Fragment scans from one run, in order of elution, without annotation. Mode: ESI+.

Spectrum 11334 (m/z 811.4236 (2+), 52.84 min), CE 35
- >40%: 680.1317	736.6016
- 10-40%: 666.0877	737.5429	788.1581	1164.5782	1165.5424
- <10%: 617.6271	681.0400	722.3755	723.1035	727.9252	793.6220	801.7721	1065.3787	1066.4866	1221.5103	1222.6063

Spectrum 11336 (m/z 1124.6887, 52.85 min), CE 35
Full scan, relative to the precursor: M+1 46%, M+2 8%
- >40%: 1066.6150
- 10-40%: 1065.6228	1106.6570
- <10%: 995.6305	1067.6229	1096.6506	1105.7239

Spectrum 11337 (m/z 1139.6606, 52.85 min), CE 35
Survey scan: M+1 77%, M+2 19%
- >40%: 1081.5697
- 10-40%: 1121.6062
- <10%: 1010.5359	1082.6577

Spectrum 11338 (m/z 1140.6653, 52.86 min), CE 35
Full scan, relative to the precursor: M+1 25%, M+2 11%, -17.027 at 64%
- >40%: 1081.6381	1082.5941
- 10-40%: 1121.6562	1122.6556

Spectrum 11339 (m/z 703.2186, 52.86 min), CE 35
- >40%: 370.9357	428.9619	430.0518	444.9142	445.9839	666.4003	667.3506	684.7031	685.5311
- 10-40%: 207.0884	223.1626	267.0103	281.0534	296.8519	340.9722	342.0895	355.1072	356.1018	371.9659	653.7360
- <10%: 282.0410	503.2224

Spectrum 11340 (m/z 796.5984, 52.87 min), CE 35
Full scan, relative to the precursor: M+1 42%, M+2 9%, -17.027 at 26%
- >40%: 617.5027
- 10-40%: 599.2980
- <10%: 335.2664	337.3009	409.2650	519.1444	737.3244	749.7419	761.2482	778.5230	779.4876

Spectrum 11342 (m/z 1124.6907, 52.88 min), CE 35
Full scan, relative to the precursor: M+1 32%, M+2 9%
- >40%: 1066.6501
- 10-40%: 1065.7839	1106.6951
- <10%: 995.6692	1038.6401	1067.6957	1096.6802	1105.7499

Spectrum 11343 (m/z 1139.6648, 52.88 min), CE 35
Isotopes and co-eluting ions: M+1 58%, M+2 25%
- >40%: 1081.5730
- 10-40%: 1121.6018
- <10%: 1082.6375

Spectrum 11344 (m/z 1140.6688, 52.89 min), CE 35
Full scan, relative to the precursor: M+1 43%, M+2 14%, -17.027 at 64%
- >40%: 1081.6025	1082.6195
- 10-40%: 1121.6545	1122.6438
- <10%: 1010.5790

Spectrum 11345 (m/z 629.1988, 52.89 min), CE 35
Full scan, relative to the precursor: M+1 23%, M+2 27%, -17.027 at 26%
- >40%: 315.2371	415.2081	553.3740	585.4156	593.5469	597.3044	610.7899	611.4639
- 10-40%: 271.2222	293.3324	343.9674	372.0867	408.8029	414.4723	436.2965	445.6707	485.8776	514.6288	569.4628	572.5876	582.9868	612.3911

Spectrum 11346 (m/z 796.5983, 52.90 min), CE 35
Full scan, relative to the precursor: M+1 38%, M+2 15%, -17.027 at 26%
- >40%: 617.5184
- 10-40%: 337.2329	599.4874
- <10%: 409.6561	519.3306	737.2969	761.2554	778.9919

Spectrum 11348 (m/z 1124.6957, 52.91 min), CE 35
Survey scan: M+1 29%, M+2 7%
- >40%: 1066.6370
- 10-40%: 1065.6533	1106.6881
- <10%: 995.6416	1067.5579	1105.7133

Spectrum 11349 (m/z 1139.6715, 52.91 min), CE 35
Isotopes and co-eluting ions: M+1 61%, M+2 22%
- >40%: 1081.6042
- 10-40%: 1082.6681	1121.6195
- <10%: 1122.6653

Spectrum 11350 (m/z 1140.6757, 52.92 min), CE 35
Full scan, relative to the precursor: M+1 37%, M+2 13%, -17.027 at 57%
- >40%: 1081.6661	1082.6344
- 10-40%: 1121.6418	1122.6307
- <10%: 1010.6108

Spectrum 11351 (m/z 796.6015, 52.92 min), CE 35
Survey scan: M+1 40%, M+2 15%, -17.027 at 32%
- >40%: 617.4949
- 10-40%: 337.2416	409.2983	599.5505	616.8140	750.4285
- <10%: 499.3820	553.2971	760.9239	761.5856	778.1350

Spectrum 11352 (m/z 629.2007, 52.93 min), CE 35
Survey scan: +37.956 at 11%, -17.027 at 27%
- >40%: 222.8670	371.9902	415.0980	553.4539	610.5833	611.3126
- 10-40%: 211.1811	240.1642	282.8935	354.9811	371.1131	419.4634	426.4598	436.1655	444.0620	516.2250	528.4772	536.3699	554.6155	583.2836	592.4157	593.7729

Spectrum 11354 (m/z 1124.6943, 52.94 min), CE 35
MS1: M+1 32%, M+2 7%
- >40%: 1065.6444	1066.6289
- 10-40%: 1105.6919	1106.6637
- <10%: 994.5902	995.5905	1067.6201

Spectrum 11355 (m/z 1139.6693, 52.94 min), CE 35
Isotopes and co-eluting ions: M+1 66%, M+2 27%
- >40%: 1081.5776
- 10-40%: 1121.6045
- <10%: 1082.6821

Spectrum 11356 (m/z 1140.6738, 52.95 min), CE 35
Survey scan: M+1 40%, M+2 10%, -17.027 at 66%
- >40%: 1081.5990	1082.6030
- 10-40%: 1121.6382	1122.6318
- <10%: 1010.4800	1083.5193

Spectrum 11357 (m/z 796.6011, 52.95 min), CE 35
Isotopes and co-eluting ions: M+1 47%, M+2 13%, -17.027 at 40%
- >40%: 617.4528
- 10-40%: 599.3683	750.4133	761.3049
- <10%: 319.3882	337.3791	409.4224	499.2363	737.4406	778.8713

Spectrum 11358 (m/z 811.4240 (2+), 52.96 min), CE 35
- >40%: 680.0744	736.5837
- 10-40%: 666.0878	722.6181	737.3926	788.1409	1164.5519	1165.6204
- <10%: 617.4504	680.9694	737.9939	789.0925	793.5472	801.7206	994.5174	1065.4417	1221.6484	1222.6497

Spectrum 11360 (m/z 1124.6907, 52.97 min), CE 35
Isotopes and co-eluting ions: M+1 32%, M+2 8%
- >40%: 1066.6511
- 10-40%: 1065.6530	1106.6768
- <10%: 995.5452	1067.5619	1105.7529

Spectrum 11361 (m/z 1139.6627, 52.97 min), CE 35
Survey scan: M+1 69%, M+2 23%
- >40%: 1081.6135
- 10-40%: 1121.6140
- <10%: 1010.5104	1082.6890

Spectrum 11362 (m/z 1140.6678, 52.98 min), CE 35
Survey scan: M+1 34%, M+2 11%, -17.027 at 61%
- >40%: 1081.6431	1082.6179
- 10-40%: 1121.6479	1122.6521
- <10%: 1010.5006

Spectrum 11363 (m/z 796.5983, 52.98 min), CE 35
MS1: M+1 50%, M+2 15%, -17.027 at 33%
- >40%: 617.4683
- 10-40%: 409.4297	599.6141	750.3705
- <10%: 337.4080	407.3487	554.1465	616.8672	761.5150	778.1707	779.2438

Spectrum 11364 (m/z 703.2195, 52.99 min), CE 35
- >40%: 355.0641	428.9792	430.0612	444.9855	446.0148	666.5942	667.5679
- 10-40%: 223.1145	267.1989	280.9535	282.0027	297.0617	314.7436	340.9472	342.0253	356.1650	370.9944	371.9161	520.0364	684.9767
- <10%: 207.1567	298.0805

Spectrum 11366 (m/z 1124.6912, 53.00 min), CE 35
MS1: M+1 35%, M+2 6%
- >40%: 1065.6445	1066.6140
- 10-40%: 1105.6548	1106.6908
- <10%: 994.5297	995.6569	1067.7303	1096.7002

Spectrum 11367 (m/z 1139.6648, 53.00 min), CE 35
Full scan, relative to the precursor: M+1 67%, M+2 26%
- >40%: 1081.5769
- 10-40%: 1121.6582
- <10%: 1010.6906	1082.7222

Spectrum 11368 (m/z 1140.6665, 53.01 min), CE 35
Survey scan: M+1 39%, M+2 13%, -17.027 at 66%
- >40%: 1081.6567	1082.6292
- 10-40%: 1121.6011	1122.6198
- <10%: 1010.6235

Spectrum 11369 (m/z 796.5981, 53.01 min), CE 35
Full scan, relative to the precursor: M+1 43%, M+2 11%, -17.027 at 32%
- >40%: 617.5272
- 10-40%: 337.3334	409.3586	599.4926	616.8957	761.4124
- <10%: 335.0200	499.1373	519.3145	558.9855	737.4268	750.0215	750.6905	778.0114	779.7539

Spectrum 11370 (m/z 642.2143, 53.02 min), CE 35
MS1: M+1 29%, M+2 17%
- >40%: 354.9802	370.9589
- 10-40%: 207.1298	223.1011	267.0081	281.0739	340.9838	429.0853	444.9993	623.2422
- <10%: 297.0338	397.2146	430.2609	592.5878	609.2241	613.2934	624.3256

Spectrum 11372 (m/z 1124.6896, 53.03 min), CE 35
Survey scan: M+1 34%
- >40%: 1065.6868	1066.6555
- 10-40%: 1105.6655	1106.6930
- <10%: 994.5597	995.5963	1038.6168	1067.6819

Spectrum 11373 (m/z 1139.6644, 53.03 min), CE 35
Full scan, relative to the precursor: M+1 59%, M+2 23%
- >40%: 1081.5935
- 10-40%: 1121.6019
- <10%: 1010.5398	1082.6284

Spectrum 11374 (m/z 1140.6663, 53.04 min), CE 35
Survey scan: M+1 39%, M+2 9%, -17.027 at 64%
- >40%: 1081.6191	1082.6169	1122.6631
- 10-40%: 1121.6500
- <10%: 1083.6578

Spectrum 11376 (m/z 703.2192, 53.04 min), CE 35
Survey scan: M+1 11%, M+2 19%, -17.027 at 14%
- >40%: 370.9567	372.0643	428.9825	430.0524	444.9761	446.0981	666.4353	667.4588
- 10-40%: 223.1297	267.0718	281.1415	282.1053	296.9476	297.9380	314.9073	340.9491	342.0370	355.2585	356.1676	519.8232	684.3947	685.2433

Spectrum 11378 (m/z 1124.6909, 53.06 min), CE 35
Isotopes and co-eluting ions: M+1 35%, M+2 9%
- >40%: 1066.6536
- 10-40%: 1065.6704	1106.6633
- <10%: 995.6276	1067.6582	1105.6418

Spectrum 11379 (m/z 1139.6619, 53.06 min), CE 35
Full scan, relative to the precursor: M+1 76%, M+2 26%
- >40%: 1081.5320
- 10-40%: 1121.6001
- <10%: 1082.6166	1122.7083

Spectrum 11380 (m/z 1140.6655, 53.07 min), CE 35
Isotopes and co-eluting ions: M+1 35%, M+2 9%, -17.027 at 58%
- >40%: 1081.6151	1082.5934
- 10-40%: 1121.6190	1122.5897
- <10%: 1010.5098	1083.5692

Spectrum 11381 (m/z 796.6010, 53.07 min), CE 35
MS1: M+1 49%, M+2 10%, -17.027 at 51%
- >40%: 617.4091
- 10-40%: 337.2507	599.4550	750.3033
- <10%: 319.3697	409.4444	761.4750	778.8306

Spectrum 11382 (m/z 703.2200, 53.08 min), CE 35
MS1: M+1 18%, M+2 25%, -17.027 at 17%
- >40%: 355.1268	370.8829	372.0762	429.0693	430.1345	444.8915	445.8528	666.3748	667.6719
- 10-40%: 222.9913	266.9551	268.2325	281.1280	296.9729	298.0850	326.0728	340.9909	342.1500	356.0886	519.0132	684.4221	685.3730

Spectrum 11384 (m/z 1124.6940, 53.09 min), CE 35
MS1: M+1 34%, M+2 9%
- >40%: 1065.6516	1066.6250
- 10-40%: 1106.6125
- <10%: 995.6538	1038.6833	1067.6323	1105.6211

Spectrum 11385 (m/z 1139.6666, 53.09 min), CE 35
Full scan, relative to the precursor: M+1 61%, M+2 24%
- >40%: 1081.5693	1121.6110
- <10%: 1010.5637	1082.7112

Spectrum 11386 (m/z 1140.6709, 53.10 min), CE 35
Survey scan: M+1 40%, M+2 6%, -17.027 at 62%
- >40%: 1081.5774	1082.5931
- 10-40%: 1121.5796	1122.6233
- <10%: 1010.5896

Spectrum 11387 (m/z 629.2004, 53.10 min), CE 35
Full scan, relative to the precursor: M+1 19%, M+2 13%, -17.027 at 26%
- >40%: 610.4534	611.3968
- 10-40%: 223.1063	251.0914	267.0248	370.8025	372.1530	415.3770	416.3308	430.1503	436.2633	440.8671	499.3083	584.6259	585.7123	597.5396	612.1900
- <10%: 281.2409	327.1230	384.9578	462.5482	486.4822

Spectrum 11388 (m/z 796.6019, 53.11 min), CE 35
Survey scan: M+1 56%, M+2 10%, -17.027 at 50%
- >40%: 617.6346
- 10-40%: 599.5003	617.0235	750.3386	761.4203
- <10%: 337.3190	408.4627	497.1884	519.2936	778.6539

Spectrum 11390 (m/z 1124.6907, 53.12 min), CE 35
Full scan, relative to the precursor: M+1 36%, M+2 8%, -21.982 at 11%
- >40%: 1066.6270
- 10-40%: 1065.5896	1106.6361
- <10%: 995.6361	1067.5933	1105.6848

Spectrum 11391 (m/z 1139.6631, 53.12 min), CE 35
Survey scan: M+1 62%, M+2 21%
- >40%: 1081.6442
- 10-40%: 1121.5989
- <10%: 1010.5477	1082.5935	1122.6365

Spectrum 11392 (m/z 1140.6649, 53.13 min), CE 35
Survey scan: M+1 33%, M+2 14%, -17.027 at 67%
- >40%: 1081.6488	1082.6265
- 10-40%: 1121.6912	1122.6477

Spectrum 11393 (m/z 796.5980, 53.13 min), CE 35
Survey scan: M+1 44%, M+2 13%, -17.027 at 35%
- >40%: 617.5704
- 10-40%: 337.3851	599.4454	616.7051	750.3439
- <10%: 319.3030	499.3431	519.1506	555.3898	615.8875	737.2809	761.3304

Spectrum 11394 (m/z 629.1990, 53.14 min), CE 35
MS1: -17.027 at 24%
- >40%: 370.9427	372.0774	414.9967	445.9699	597.4952	610.5237	611.5776
- 10-40%: 223.7854	241.7371	268.1498	334.2198	356.2532	398.9009	409.2788	483.0545	488.9323	550.7595	553.3489	555.1027	576.0782	583.3254	596.6506

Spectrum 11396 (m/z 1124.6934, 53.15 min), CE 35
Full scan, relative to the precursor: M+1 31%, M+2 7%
- >40%: 1065.6511	1066.6576
- 10-40%: 1105.6340	1106.6494
- <10%: 994.6198	995.6333	1038.7026	1067.7092

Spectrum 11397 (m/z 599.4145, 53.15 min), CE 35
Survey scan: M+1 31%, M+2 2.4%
- >40%: 507.3452
- 10-40%: 221.2006	581.3858
- <10%: 209.1930	233.0608	281.2397	299.2435	364.2288	391.3221	441.4302	489.4445	563.4771

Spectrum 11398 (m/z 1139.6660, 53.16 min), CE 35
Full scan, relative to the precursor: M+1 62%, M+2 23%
- >40%: 1081.6179	1121.6061
- <10%: 1010.4771	1053.6353	1082.6608	1122.6514

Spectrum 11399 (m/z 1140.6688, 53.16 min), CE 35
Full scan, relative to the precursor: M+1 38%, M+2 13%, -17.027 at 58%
- >40%: 1081.5497	1082.5790
- 10-40%: 1121.5891	1122.6401
- <10%: 1083.6770

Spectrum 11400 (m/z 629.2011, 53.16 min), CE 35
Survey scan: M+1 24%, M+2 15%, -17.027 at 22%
- >40%: 370.8742	610.6639	611.4562
- 10-40%: 221.0623	223.9299	372.1079	383.2756	389.6541	415.2881	446.1008	555.5986	575.9584	582.2092	583.2413	596.5809	597.4888	600.3964	601.4525	612.3264
- <10%: 207.0762	353.2836	525.1826

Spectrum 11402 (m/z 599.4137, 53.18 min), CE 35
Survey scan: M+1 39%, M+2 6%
- >40%: 507.4154
- 10-40%: 221.1771	581.3921
- <10%: 209.1598	233.1701	281.3367	377.2598	391.2324	415.3495	441.3161	489.3148	493.3647	563.4189

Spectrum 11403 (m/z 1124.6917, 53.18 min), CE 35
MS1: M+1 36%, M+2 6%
- >40%: 1065.6403	1066.5994
- 10-40%: 1105.7866	1106.7036
- <10%: 994.5887	995.6733	1067.6084

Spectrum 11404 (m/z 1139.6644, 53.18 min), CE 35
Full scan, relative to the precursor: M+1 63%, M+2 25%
- >40%: 1081.6147
- 10-40%: 1121.6248
- <10%: 1010.5149	1082.6536

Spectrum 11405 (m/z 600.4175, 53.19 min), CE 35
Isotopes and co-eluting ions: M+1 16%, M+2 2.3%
- >40%: 507.3724	581.3637
- 10-40%: 221.1983	508.3385	582.4776
- <10%: 209.1593	233.0773	281.2021	299.2151	364.3474	365.3529	377.2120	391.3217	415.2612	441.2521	489.5061	563.4406

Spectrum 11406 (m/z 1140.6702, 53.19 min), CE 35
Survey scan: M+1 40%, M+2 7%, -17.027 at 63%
- >40%: 1081.6665	1082.6433
- 10-40%: 1121.6042	1122.5969

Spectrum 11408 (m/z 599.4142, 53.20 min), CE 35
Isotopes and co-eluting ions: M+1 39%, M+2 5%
- >40%: 507.3568
- 10-40%: 221.2107	581.4080
- <10%: 233.2805	281.2599	299.2843	364.3140	415.3635	441.2842	489.4806	563.4868

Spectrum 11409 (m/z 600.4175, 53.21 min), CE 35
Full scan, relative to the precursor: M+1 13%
- >40%: 507.3506	581.3545
- 10-40%: 221.1003	508.3676	563.3900	582.3468
- <10%: 209.2352	233.1829	281.1617	364.2984	365.3461	377.2362	415.2979	441.4531

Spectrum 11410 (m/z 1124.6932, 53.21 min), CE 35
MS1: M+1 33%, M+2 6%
- >40%: 1065.8141	1066.7129
- 10-40%: 1106.6387
- <10%: 995.6748	1067.7278	1096.6238	1105.5779

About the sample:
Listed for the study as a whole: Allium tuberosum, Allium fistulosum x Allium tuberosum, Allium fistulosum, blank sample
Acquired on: LTQ-FT (Thermo Fisher Scientific)
Run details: cultivar: Nakamidori; tissue: leaf; organism: Allium fistulosum x Allium tuberosum
Study: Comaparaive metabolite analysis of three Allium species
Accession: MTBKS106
